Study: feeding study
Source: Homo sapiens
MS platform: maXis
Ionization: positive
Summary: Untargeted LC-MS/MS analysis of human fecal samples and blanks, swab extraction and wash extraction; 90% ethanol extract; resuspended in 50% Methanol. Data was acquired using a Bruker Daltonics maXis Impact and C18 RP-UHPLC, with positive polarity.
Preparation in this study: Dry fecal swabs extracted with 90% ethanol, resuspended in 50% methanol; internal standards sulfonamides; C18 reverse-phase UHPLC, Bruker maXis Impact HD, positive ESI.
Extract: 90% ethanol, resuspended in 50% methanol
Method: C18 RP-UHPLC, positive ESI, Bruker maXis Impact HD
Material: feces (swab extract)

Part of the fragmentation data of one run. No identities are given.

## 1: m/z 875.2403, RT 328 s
133.080 100
89.056 52
177.104 46
124.075 33
102.063 25
146.087 21
87.041 15
155.092 15
221.128 11
131.065 9
80.051 9
168.099 8
117.086 8
73.026 8
175.089 8
134.083 6
113.055 5
199.116 5
178.108 4
159.095 4

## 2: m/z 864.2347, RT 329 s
133.080 100
89.056 50
177.104 46
124.075 35
102.063 27
146.087 23
87.041 15
155.092 14
221.129 12
131.064 9
80.051 9
168.099 9
73.026 8
117.086 8
175.089 7
134.084 6
199.116 5
113.055 5

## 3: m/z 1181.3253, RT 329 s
133.080 100
177.104 54
89.056 48
124.075 18
221.129 16
146.087 14
87.041 14
175.089 12
102.063 11
131.064 11
155.092 10
117.086 9
168.100 9
134.084 7
265.153 7
113.055 6
199.117 6
219.113 6
190.111 5
159.094 5
161.110 5
309.177 4
178.108 4

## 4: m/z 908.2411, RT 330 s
133.078 100
89.054 51
177.101 48
124.073 32
102.061 25
146.085 23
87.039 15
155.089 14
221.124 13
168.096 10
131.062 9
117.084 9
80.050 8
175.085 8
134.081 6
73.024 6
199.113 6
113.053 5

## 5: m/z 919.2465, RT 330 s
133.078 100
177.101 51
89.054 47
124.073 31
102.061 23
146.084 22
155.089 15
221.124 13
87.039 13
168.096 10
131.062 9
117.084 8
175.085 8
199.113 7
134.081 7
80.050 7
73.024 6
113.053 5
159.091 4
178.105 4
265.148 4
190.108 4

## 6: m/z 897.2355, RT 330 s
133.078 100
89.054 49
177.101 48
124.073 34
102.061 24
146.084 22
155.089 15
87.039 15
221.124 11
168.096 9
117.084 8
175.085 8
80.050 8
131.062 8
73.024 7
134.081 6
199.113 5
113.053 5
178.104 4

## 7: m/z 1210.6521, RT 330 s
133.077 100
177.101 55
89.054 44
221.124 17
124.073 16
146.085 15
87.039 13
175.085 12
102.061 11
131.062 11
117.084 9
168.096 9
155.089 9
265.147 7
134.081 7
219.109 6
199.112 6
113.053 5
309.172 5
159.092 5
161.107 5
178.104 5
190.108 4

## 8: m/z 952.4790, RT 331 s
133.072 100
89.051 52
177.094 49
124.068 30
146.079 21
102.058 21
221.116 14
87.036 14
155.083 13
168.090 10
131.057 9
117.079 9
175.078 9
80.047 7
199.105 7
134.076 6
73.021 6
113.048 6
190.101 5
178.098 4
265.138 4

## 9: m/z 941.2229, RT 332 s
133.072 100
177.094 51
89.051 48
124.068 31
146.079 24
102.057 22
155.083 14
221.116 14
87.036 14
168.090 10
117.079 10
131.057 9
175.079 9
80.047 8
199.105 6
134.076 6
73.021 6
113.048 6
265.138 5
159.085 4
190.101 4
178.098 4
219.100 4

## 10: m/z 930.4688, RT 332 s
133.072 100
89.051 51
177.094 49
124.068 32
102.057 24
146.079 23
87.036 14
155.083 14
221.116 12
168.090 9
117.079 9
175.079 8
80.047 8
131.057 8
199.105 7
134.076 6
73.021 6
113.048 5
159.085 4

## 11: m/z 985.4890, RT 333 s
133.072 100
177.093 53
89.050 49
124.067 28
146.078 22
102.057 19
87.035 15
221.115 14
155.082 12
168.089 10
175.078 10
117.079 10
131.056 10
134.075 7
199.104 7
80.046 6
113.048 6
73.021 5
190.100 5
265.136 5
144.062 5
166.073 4
159.084 4
178.096 4

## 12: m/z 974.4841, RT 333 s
133.072 100
177.093 52
89.050 48
124.067 28
146.078 22
102.057 21
87.035 15
221.114 13
155.083 12
168.089 10
131.056 10
117.079 10
175.078 9
134.075 7
199.104 7
80.046 6
113.047 6
73.021 5
265.136 5
144.061 5
178.096 5
159.085 4
190.100 4
